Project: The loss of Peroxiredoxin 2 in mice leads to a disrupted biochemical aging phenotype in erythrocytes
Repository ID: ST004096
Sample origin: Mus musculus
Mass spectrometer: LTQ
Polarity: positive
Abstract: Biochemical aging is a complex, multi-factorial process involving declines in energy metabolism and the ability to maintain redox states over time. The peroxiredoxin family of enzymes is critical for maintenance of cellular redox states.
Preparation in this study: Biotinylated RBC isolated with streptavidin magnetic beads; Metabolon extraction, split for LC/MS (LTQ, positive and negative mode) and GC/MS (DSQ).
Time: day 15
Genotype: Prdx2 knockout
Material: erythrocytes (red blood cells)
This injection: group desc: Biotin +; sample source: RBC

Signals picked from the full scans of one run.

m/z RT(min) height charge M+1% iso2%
354.9 2.21 7.3e3 - - -
344.0 2.21 7.3e3 - - -
357.9 2.21 6.9e3 - - -
371.5 2.21 6.3e3 - - -
144.2 2.22 1.6e4 - - -
343.3 2.22 9.6e3 - - -
294.1 2.22 9.1e3 - - -
310.1 2.22 7.3e3 - - -
519.9 2.22 6.6e3 1 49 -
322.2 2.23 6.9e3 - - -
318.2 2.23 6.3e3 - - -
298.1 2.24 5.0e4 1 34 -
205.1 2.24 3.4e4 - - -
117.1 2.24 1.6e4 - - -
255.2 2.25 1.6e4 - - -
316.2 2.26 4.8e4 1 23 -
445.1 2.26 3.1e4 1 23 -
275.1 2.26 2.8e4 1 21 -
261.1 2.26 1.1e4 - - -
164.0 2.28 4.0e4 - - -
284.1 2.28 1.8e4 - - -
289.1 2.28 1.3e4 1 29 -
241.1 2.28 1.2e4 - - -
163.1 2.28 2.2e4 - - -
159.1 2.28 2.1e4 - - -
161.0 2.28 1.5e4 - - -
523.8 2.28 9.5e3 1 33 -
244.1 2.29 1.9e4 - - -
245.1 2.29 1.6e4 - - -
239.2 2.30 1.8e4 - - -
283.1 2.30 1.5e4 - - -
240.1 2.31 6.0e4 - - -
300.2 2.32 2.0e4 - - -
246.1 2.32 1.4e4 - - -
408.3 2.32 6.2e3 - - -
236.1 2.34 7.2e3 - - -
121.1 2.35 3.1e4 - - -
425.8 2.35 8.3e3 - - -
157.1 2.36 2.2e4 - - -
410.1 2.37 1.1e4 - - -
336.9 2.38 6.9e3 - - -
260.0 2.38 1.1e4 - - -
329.1 2.38 7.9e3 - - -
165.0 2.39 2.4e4 - - -
328.2 2.39 8.1e3 - - -
445.1 2.40 2.8e4 - - -
214.1 2.41 1.6e4 - - -
533.1 2.41 1.0e4 1 33 -
445.1 2.45 2.1e4 1 39 16
233.3 2.45 2.0e4 - - -
468.0 2.46 2.1e4 1 35 11
329.9 2.46 1.9e4 - - -
312.5 2.47 1.2e4 - - -
416.3 2.47 1.3e4 - - -
264.1 2.48 7.6e3 - - -
300.1 2.49 5.1e4 1 33 -
261.2 2.49 1.7e4 - - -
305.1 2.49 9.9e3 - - -
243.1 2.49 9.0e3 - - -
259.1 2.49 8.2e3 - - -
206.1 2.49 4.8e4 - - -
134.2 2.49 1.1e4 - - -
303.2 2.49 9.3e3 - - -
810.9 2.49 7.3e3 - - -
319.2 2.50 1.7e4 - - -
162.1 2.50 1.7e4 - - -
413.0 2.50 7.3e3 - - -
328.1 2.51 2.0e4 - - -
333.2 2.51 7.6e3 1 29 -
230.1 2.52 1.2e4 - - -
329.2 2.52 1.1e4 - - -
177.0 2.53 1.9e4 - - -
475.1 2.53 1.2e4 1 38 -
235.1 2.53 1.0e4 - - -
474.1 2.54 2.0e4 - - -
225.1 2.54 1.2e4 - - -
804.9 2.55 6.4e3 - - -
149.1 2.56 3.7e4 - - -
105.1 2.56 1.4e4 - - -
227.2 2.57 3.3e4 - - -
284.1 2.57 2.8e4 - - -
228.1 2.57 1.6e4 - - -
258.0 2.57 1.6e4 - - -
220.1 2.57 1.3e4 - - -
275.0 2.57 1.1e4 - - -
247.1 2.57 7.3e3 - - -
274.0 2.57 7.0e3 - - -
179.1 2.58 2.8e4 - - -
410.9 2.58 2.6e4 - - -
219.0 2.58 2.5e4 - - -
237.1 2.58 7.8e3 - - -
249.2 2.58 7.0e3 - - -
261.1 2.59 5.3e4 1 22 -
410.2 2.59 2.0e4 - - -
286.0 2.59 1.2e4 - - -
338.1 2.59 6.4e3 - - -
192.1 2.60 5.7e4 - - -
360.0 2.60 4.1e4 1 28 -
299.9 2.60 3.4e4 - - -
584.9 2.60 2.5e4 1 59 -
299.1 2.60 1.6e4 - - -
269.2 2.60 1.2e4 - - -
222.1 2.60 1.1e4 - - -
302.8 2.60 1.1e4 - - -
309.0 2.60 8.5e3 - - -
250.2 2.60 7.9e3 - - -
277.1 2.60 6.8e3 - - -
437.1 2.60 6.7e3 - - -
421.1 2.60 6.1e3 - - -
190.1 2.60 3.5e4 - - -
375.0 2.60 3.2e4 1 23 -
374.2 2.60 1.8e4 - - -
357.8 2.60 1.8e4 - - -
193.1 2.60 1.5e4 - - -
336.4 2.60 1.4e4 - - -
583.8 2.60 1.0e4 - - -
439.0 2.60 1.0e4 - - -
441.2 2.60 7.9e3 - - -
372.1 2.60 7.4e3 - - -
445.0 2.60 6.4e3 - - -
352.8 2.61 2.6e4 - - -
383.4 2.62 2.1e4 - - -
617.0 2.62 1.9e4 - - -
600.6 2.62 1.8e4 1 33 -
454.2 2.62 1.6e4 - - -
409.1 2.62 1.5e4 - - -
407.1 2.62 1.4e4 - - -
434.2 2.62 9.4e3 - - -
569.0 2.62 8.7e3 - - -
110.0 2.62 7.3e3 - - -
603.1 2.62 6.1e3 - - -
622.7 2.62 5.8e4 - - -
245.0 2.62 5.1e4 - - -
591.0 2.62 5.1e4 1 46 -
223.0 2.62 4.7e4 - - -
609.0 2.62 3.7e4 1 44 -
422.0 2.62 3.3e4 - - -
774.6 2.62 3.1e4 - - -
575.0 2.62 3.0e4 1 39 15
431.1 2.62 2.4e4 1 13 -
319.0 2.62 2.3e4 1 20 -
423.0 2.62 2.2e4 - - -
406.4 2.62 2.2e4 - - -
610.7 2.62 1.4e4 - - -
596.6 2.62 1.3e4 - - -
318.3 2.62 1.2e4 - - -
452.1 2.62 1.1e4 - - -
435.2 2.62 9.9e3 - - -
572.7 2.62 7.9e3 - - -
612.1 2.62 7.3e3 - - -
382.1 2.62 7.3e3 - - -
405.4 2.62 6.5e3 - - -
310.5 2.62 6.4e3 - - -
625.1 2.62 6.3e3 - - -
390.2 2.63 6.1e4 - - -
315.9 2.63 3.9e4 1 19 -
389.4 2.63 2.9e4 - - -
244.1 2.63 2.7e4 - - -
453.1 2.63 2.1e4 - - -
384.4 2.63 2.0e4 - - -
216.2 2.63 1.7e4 - - -
605.1 2.63 1.5e4 - - -
433.2 2.63 1.2e4 - - -
326.3 2.63 7.5e3 - - -
428.8 2.63 7.4e3 - - -
467.6 2.63 6.5e3 - - -
206.1 2.64 4.2e4 - - -
301.9 2.64 3.2e4 - - -
183.2 2.64 3.2e4 - - -
300.8 2.64 2.3e4 - - -
416.9 2.64 2.2e4 - - -
287.0 2.64 1.4e4 - - -
453.8 2.64 1.2e4 - - -
438.3 2.64 1.1e4 - - -
315.0 2.64 1.0e4 - - -
618.5 2.64 7.6e3 - - -
254.1 2.64 8.9e3 - - -
479.3 2.64 6.4e3 - - -
321.2 2.64 6.2e3 - - -
180.2 2.65 4.2e4 - - -
191.1 2.65 1.7e4 - - -
140.1 2.65 1.4e4 - - -
144.2 2.65 9.3e3 - - -
413.0 2.65 7.6e3 1 36 -
199.0 2.66 5.2e4 - - -
211.1 2.66 1.3e4 - - -
193.2 2.66 1.0e4 - - -
411.2 2.66 3.6e4 - - -
325.3 2.66 1.8e4 - - -
268.1 2.66 1.6e4 - - -
811.0 2.67 7.4e3 1 50 18
281.2 2.67 6.5e3 - - -
407.5 2.68 8.9e3 - - -
295.1 2.68 8.6e3 - - -
270.2 2.68 8.1e3 - - -
346.1 2.68 6.5e3 - - -
162.1 2.69 1.4e4 - - -
805.2 2.69 1.0e4 - - -
267.2 2.69 9.1e3 - - -
238.1 2.69 7.6e3 - - -
288.1 2.69 6.6e3 - - -
258.1 2.69 2.7e4 - - -
121.1 2.69 2.5e4 - - -
357.3 2.69 1.7e4 - - -
177.0 2.69 1.6e4 - - -
363.2 2.69 1.5e4 1 37 -
273.1 2.69 9.5e3 - - -
411.9 2.70 3.3e4 - - -
129.1 2.70 2.7e4 - - -
372.2 2.70 2.0e4 - - -
256.2 2.70 1.2e4 - - -
214.1 2.71 1.2e4 - - -
408.5 2.71 9.8e3 - - -
337.1 2.71 6.1e3 - - -
210.0 2.71 2.1e4 - - -
409.5 2.71 1.4e4 - - -
251.1 2.71 1.4e4 - - -
237.1 2.71 8.0e3 - - -
209.1 2.72 3.2e4 - - -
156.2 2.72 2.8e4 - - -
158.1 2.72 2.1e4 - - -
119.1 2.72 1.2e4 - - -
141.2 2.73 1.4e4 - - -
259.2 2.73 1.2e4 - - -
386.3 2.73 9.8e3 1 33 -
282.3 2.73 9.6e3 - - -
289.0 2.73 6.2e3 - - -
653.0 2.73 6.1e3 - - -
854.5 2.73 3.7e4 - - -
350.0 2.73 2.9e4 - - -
383.6 2.73 2.3e4 - - -
653.8 2.73 1.6e4 - - -
500.0 2.73 1.4e4 - - -
511.8 2.73 1.1e4 - - -
333.1 2.73 1.1e4 - - -
348.1 2.73 1.1e4 - - -
351.9 2.73 1.1e4 - - -
332.0 2.73 9.9e3 - - -
636.1 2.73 9.6e3 - - -
527.2 2.73 6.5e3 - - -
398.0 2.74 5.4e4 - - -
222.0 2.74 4.7e4 - - -
231.1 2.74 2.8e4 - - -
261.9 2.74 2.5e4 - - -
664.8 2.74 2.2e4 - - -
382.1 2.74 1.7e4 - - -
335.0 2.74 1.6e4 - - -
306.0 2.74 1.5e4 - - -
298.1 2.74 1.5e4 - - -
387.0 2.74 1.4e4 - - -
333.8 2.74 1.4e4 - - -
367.7 2.74 1.4e4 - - -
361.9 2.74 1.2e4 - - -
539.8 2.74 1.1e4 - - -
514.2 2.74 1.0e4 - - -
379.0 2.74 1.0e4 - - -
508.9 2.74 9.7e3 - - -
379.8 2.74 9.1e3 - - -
154.2 2.74 8.6e3 - - -
617.7 2.74 8.4e3 - - -
470.2 2.74 7.9e3 - - -
589.8 2.74 7.7e3 - - -
523.1 2.74 7.3e3 - - -
480.4 2.74 7.3e3 - - -
536.0 2.74 7.0e3 - - -
651.1 2.74 6.7e3 - - -
428.8 2.74 6.1e3 - - -
330.9 2.75 1.9e4 - - -
497.9 2.75 1.8e4 - - -
500.9 2.75 1.5e4 - - -
415.3 2.75 1.5e4 - - -
376.3 2.75 1.2e4 - - -
308.1 2.75 1.1e4 - - -
320.0 2.75 9.3e3 - - -
486.1 2.75 6.5e3 - - -
259.9 2.76 3.1e4 - - -
416.3 2.76 1.4e4 - - -
261.2 2.76 1.3e4 - - -
453.1 2.76 1.2e4 - - -
336.7 2.76 1.1e4 - - -
336.0 2.76 6.0e3 - - -
322.6 2.77 7.2e3 - - -
309.2 2.77 7.1e3 - - -
120.2 2.77 6.5e3 - - -
328.2 2.78 1.2e4 - - -
272.1 2.78 1.1e4 - - -
312.2 2.78 8.3e3 - - -
311.1 2.78 6.5e3 - - -
430.2 2.79 4.5e4 1 25 -
193.2 2.80 1.2e4 - - -
252.1 2.80 2.3e4 - - -
257.1 2.80 2.1e4 - - -
296.0 2.80 6.7e3 - - -
459.0 2.80 6.3e3 - - -
149.0 2.81 5.5e4 - - -
270.1 2.81 1.4e4 - - -
413.3 2.81 7.7e3 1 25 -
326.4 2.81 7.3e3 - - -
340.2 2.82 2.8e4 - - -
408.6 2.82 1.1e4 - - -
318.2 2.82 1.0e4 - - -
329.2 2.82 1.0e4 - - -
560.2 2.82 9.0e3 1 34 -
546.9 2.82 6.9e3 - - -
411.2 2.83 4.3e4 - - -
341.3 2.83 1.1e4 - - -
339.2 2.83 1.1e4 - - -
322.3 2.83 7.1e3 - - -
547.2 2.83 6.4e3 - - -
212.1 2.83 2.1e4 - - -
500.1 2.83 7.7e3 1 53 -
298.1 2.83 6.1e3 - - -
393.3 2.84 1.2e4 - - -
390.5 2.84 8.6e3 - - -
242.1 2.84 8.6e3 - - -
413.6 2.84 6.3e3 - - -
418.4 2.85 1.4e4 - - -
371.3 2.85 6.5e3 - - -
213.1 2.86 1.6e4 - - -
407.3 2.86 1.4e4 - - -
588.2 2.86 7.5e3 - - -
411.7 2.86 2.9e4 - - -
385.3 2.86 8.3e3 - - -
194.1 2.87 2.6e4 - - -
416.2 2.87 1.5e4 - - -
258.0 2.87 9.5e3 - - -
230.1 2.88 1.1e4 - - -
226.2 2.88 7.8e3 - - -
211.0 2.88 2.0e4 - - -
412.6 2.88 1.3e4 - - -
408.1 2.88 6.9e3 - - -
806.2 2.88 6.5e3 - - -
208.1 2.89 1.9e4 - - -
254.2 2.90 7.0e3 - - -
121.1 2.91 2.2e4 - - -
101.2 2.91 9.5e3 - - -
161.0 2.92 1.7e4 - - -
364.8 2.92 4.5e4 1 22 -
347.1 2.93 2.9e4 - - -
224.1 2.93 1.7e4 - - -
348.2 2.93 1.5e4 1 34 -
300.1 2.93 8.3e3 - - -
408.6 2.94 1.3e4 - - -
267.2 2.94 9.4e3 - - -
636.9 2.94 1.2e4 - - -
426.1 2.94 1.2e4 - - -
303.6 2.94 1.2e4 - - -
346.0 2.94 1.2e4 - - -
460.2 2.94 8.8e3 - - -
292.2 2.94 8.1e3 - - -
423.9 2.94 7.7e3 - - -
456.2 2.94 7.6e3 - - -
360.2 2.94 6.7e3 - - -
379.8 2.94 6.2e3 - - -
610.0 2.94 6.1e3 - - -
637.4 2.95 5.1e4 - - -
640.9 2.95 1.5e4 1 13 -
276.1 2.95 1.4e4 - - -
427.3 2.95 1.2e4 1 35 -
277.2 2.95 1.1e4 - - -
508.7 2.95 9.7e3 - - -
377.8 2.95 9.3e3 - - -
405.5 2.95 8.8e3 - - -
372.5 2.95 8.5e3 - - -
402.8 2.95 8.3e3 - - -
389.5 2.95 7.0e3 - - -
585.8 2.95 6.4e3 - - -
266.0 2.96 1.7e4 - - -
376.8 2.96 1.6e4 - - -
318.1 2.96 1.5e4 - - -
381.2 2.96 1.2e4 - - -
353.1 2.96 1.1e4 - - -
374.7 2.96 1.0e4 - - -
375.9 2.96 1.0e4 - - -
349.8 2.96 9.2e3 - - -
359.2 2.96 7.3e3 - - -
344.1 2.96 7.3e3 - - -
457.9 2.96 7.1e3 - - -
348.8 2.96 6.9e3 - - -
345.1 2.96 6.8e3 - - -
457.2 2.96 6.8e3 - - -
351.9 2.96 6.6e3 - - -
530.2 2.96 6.2e3 - - -
319.1 2.96 6.0e3 - - -
268.1 2.96 2.1e4 - - -
640.2 2.96 1.1e4 - - -
375.0 2.96 1.1e4 - - -
372.2 2.96 7.2e3 - - -
386.4 2.96 7.2e3 - - -
430.8 2.96 7.0e3 - - -
330.6 2.97 7.6e3 - - -
214.1 2.98 4.7e4 - - -
410.8 2.98 2.1e4 - - -
232.1 2.98 2.0e4 - - -
216.1 2.98 1.6e4 - - -
409.9 2.98 1.4e4 - - -
219.1 2.99 2.8e4 - - -
433.1 2.99 2.0e4 - - -
329.2 2.99 1.1e4 - - -
437.2 2.99 8.5e3 - - -
